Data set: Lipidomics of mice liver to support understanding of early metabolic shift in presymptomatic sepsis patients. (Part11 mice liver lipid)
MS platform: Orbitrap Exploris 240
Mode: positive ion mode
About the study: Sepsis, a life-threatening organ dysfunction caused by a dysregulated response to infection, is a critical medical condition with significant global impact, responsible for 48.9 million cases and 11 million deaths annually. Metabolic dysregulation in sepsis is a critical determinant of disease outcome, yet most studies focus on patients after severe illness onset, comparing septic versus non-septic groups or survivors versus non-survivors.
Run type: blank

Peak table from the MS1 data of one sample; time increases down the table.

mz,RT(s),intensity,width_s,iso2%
751.697,618,5.8e4,5,-
951.706,618,4.9e4,15,-
781.581,619,8.0e4,7,-
499.816,620,5.2e4,63,-
668.619,623,7.4e4,26,-
757.556,624,5.2e4,7,-
334.915,625,7.7e4,459,-
745.548,625,5.5e4,18,-
682.486,625,7.1e4,57,-
1026.319,625,4.9e4,7,-
706.495,626,9.3e4,19,-
549.416,626,4.7e4,8,-
716.520,627,6.6e4,28,-
470.822,627,4.6e4,74,-
856.305,627,4.6e4,13,-
701.408,628,1.6e5,47,17
739.552,628,8.9e4,54,-
1028.319,628,5.0e4,8,-
759.900,628,4.9e4,8,-
707.496,628,4.8e4,55,-
579.361,629,5.8e4,22,-
750.558,629,1.2e5,67,-
839.624,629,6.9e4,11,-
702.214,629,6.4e4,85,-
743.546,629,6.0e4,6,-
798.594,629,5.3e4,15,-
636.479,630,5.9e4,17,-
366.866,630,5.7e4,77,-
681.845,630,5.4e4,5,-
241.204,630,4.8e4,92,-
662.832,631,4.8e4,43,-
764.574,631,1.6e5,50,-
751.559,631,7.0e4,47,-
868.645,631,4.8e4,57,-
818.592,631,4.7e4,5,-
762.560,632,4.9e4,22,-
965.715,632,4.6e4,34,-
711.521,633,4.6e4,6,-
951.958,633,5.1e4,7,-
789.577,634,5.6e4,25,-
301.142,634,4.9e4,72,-
731.535,635,5.1e4,59,-
765.577,636,8.0e4,45,-
745.547,636,6.1e4,8,-
760.548,636,4.7e4,6,-
897.665,637,4.9e4,11,-
537.536,638,8.9e4,25,-
966.717,638,5.3e4,7,-
610.625,638,5.2e4,38,-
778.584,639,6.2e4,13,-
966.218,641,4.9e4,12,-
836.957,642,4.6e4,44,-
803.588,643,5.1e4,10,-
486.867,645,7.5e4,300,-
856.637,645,4.7e4,24,-
776.576,646,6.3e4,18,-
662.497,649,5.4e4,74,-
701.192,650,4.8e4,30,-
779.249,650,4.6e4,5,-
710.519,651,1.3e5,53,-
762.560,651,5.0e4,20,-
687.506,652,5.5e4,13,-
753.562,654,5.7e4,45,-
955.708,655,4.9e4,15,-
682.180,658,5.2e4,42,-
760.552,661,6.6e4,7,-
749.549,661,5.7e4,28,-
739.887,662,4.6e4,53,-
745.547,664,5.3e4,5,-
701.192,668,5.0e4,28,-
810.603,672,6.9e4,5,-
779.248,677,4.7e4,53,-
681.845,678,5.4e4,14,-
662.832,682,4.6e4,21,-
743.544,684,4.7e4,5,-
720.874,688,5.4e4,7,-
797.928,689,4.8e4,7,-
760.549,698,4.6e4,15,-
681.845,704,4.7e4,20,-
1010.001,708,4.7e4,14,-
477.301,711,5.1e4,41,-
476.839,711,4.8e4,64,-
362.866,713,5.0e4,144,-
745.547,717,6.3e4,6,-
721.207,719,4.6e4,28,-
745.548,730,5.2e4,9,-
789.577,730,4.8e4,14,-
772.566,731,5.7e4,6,-
304.896,731,8.4e4,603,-
687.203,731,7.1e4,15,-
294.878,732,6.7e4,79,-
701.192,733,5.1e4,39,-
798.596,735,4.8e4,15,-
897.665,737,5.1e4,39,-
803.590,739,5.1e4,42,-
631.894,744,4.7e4,23,-
834.618,749,4.6e4,11,-
863.252,758,5.2e4,9,-
862.251,760,4.7e4,13,-
719.297,762,6.6e4,13,-
702.321,763,4.6e4,10,-
718.295,765,1.6e5,11,-
286.926,766,7.1e4,736,-
751.556,777,5.3e4,7,-
549.416,780,5.9e4,5,-
741.547,781,5.5e4,7,-
587.868,782,5.5e4,7,-
1040.630,782,5.3e4,19,-
425.365,783,5.1e4,28,-
305.303,783,4.8e4,13,-
585.443,784,6.2e4,6,-
992.070,784,5.5e4,3,-
952.706,784,5.4e4,5,-
980.594,784,6.6e4,9,-
937.571,784,6.2e4,7,-
603.452,784,5.0e4,8,-
753.062,785,1.2e5,5,-
893.544,785,7.0e4,8,-
615.455,785,6.7e4,5,-
521.327,786,1.2e5,13,-
1039.270,786,7.7e4,3,-
573.360,786,6.9e4,13,-
761.467,786,6.5e4,17,-
565.354,786,1.1e5,11,-
849.519,786,9.1e4,10,-
1034.678,786,8.5e4,7,-
408.851,786,7.9e4,274,-
363.311,786,6.9e4,6,-
726.034,787,1.6e5,5,-
818.099,787,1.3e5,4,-
774.443,787,1.2e5,5,-
380.337,787,8.9e4,7,-
774.319,787,8.5e4,5,-
995.235,787,7.1e4,5,-
776.323,788,2.0e5,5,-
528.411,788,1.9e5,14,-
686.506,788,1.1e5,4,-
966.217,788,9.7e4,4,-
1039.022,788,8.6e4,5,-
952.578,788,7.9e4,9,-
788.953,788,1.9e5,4,-
846.031,788,1.6e5,4,-
572.437,788,1.5e5,13,-
717.024,788,1.3e5,6,-
762.060,788,9.7e4,6,-
660.490,789,2.0e5,7,-
846.431,789,1.9e5,4,-
869.849,789,1.9e5,4,-
756.054,789,1.9e5,5,-
705.520,789,1.7e5,3,-
846.232,789,1.4e5,6,-
892.542,789,1.4e5,19,-
775.564,789,1.4e5,5,-
828.608,790,2.0e5,5,-
714.026,790,1.9e5,4,-
722.816,790,1.8e5,5,-
770.816,790,1.8e5,4,-
853.623,790,1.7e5,5,-
794.413,790,1.6e5,5,-
875.984,790,1.5e5,5,-
514.395,790,1.5e5,10,-
1053.031,790,2.0e5,8,-
857.839,790,2.0e5,10,-
731.036,790,1.8e5,5,-
600.468,790,1.8e5,11,-
745.880,790,1.7e5,5,-
616.463,791,1.9e5,12,-
775.067,791,1.8e5,5,-
824.603,791,1.8e5,7,-
752.805,792,2.1e5,6,-
730.967,792,1.8e5,5,-
440.358,792,2.1e5,14,-
895.329,792,2.1e5,6,-
869.144,792,2.1e5,5,-
779.905,792,2.0e5,5,-
278.893,792,2.0e5,12,-
751.052,792,2.0e5,7,-
767.396,793,2.0e5,8,-
681.845,793,1.8e5,7,-
697.516,793,1.8e5,7,-
799.086,793,1.8e5,7,-
984.725,793,2.1e5,8,-
1212.645,802,2.1e5,6,-
587.549,803,1.8e5,7,-
823.943,803,1.5e5,5,-
1256.179,803,2.0e5,5,-
717.397,803,1.6e5,7,-
726.118,804,2.1e5,3,-
734.410,804,2.0e5,5,-
853.136,804,1.7e5,7,-
811.043,804,1.6e5,3,-
733.836,804,1.5e5,4,-
820.500,805,2.1e5,5,-
1020.157,805,2.0e5,5,-
742.271,805,1.9e5,5,-
733.979,805,1.7e5,6,-
1270.688,805,1.7e5,5,-
418.880,805,1.5e5,48,-
750.707,805,2.1e5,6,-
1044.176,805,2.1e5,6,-
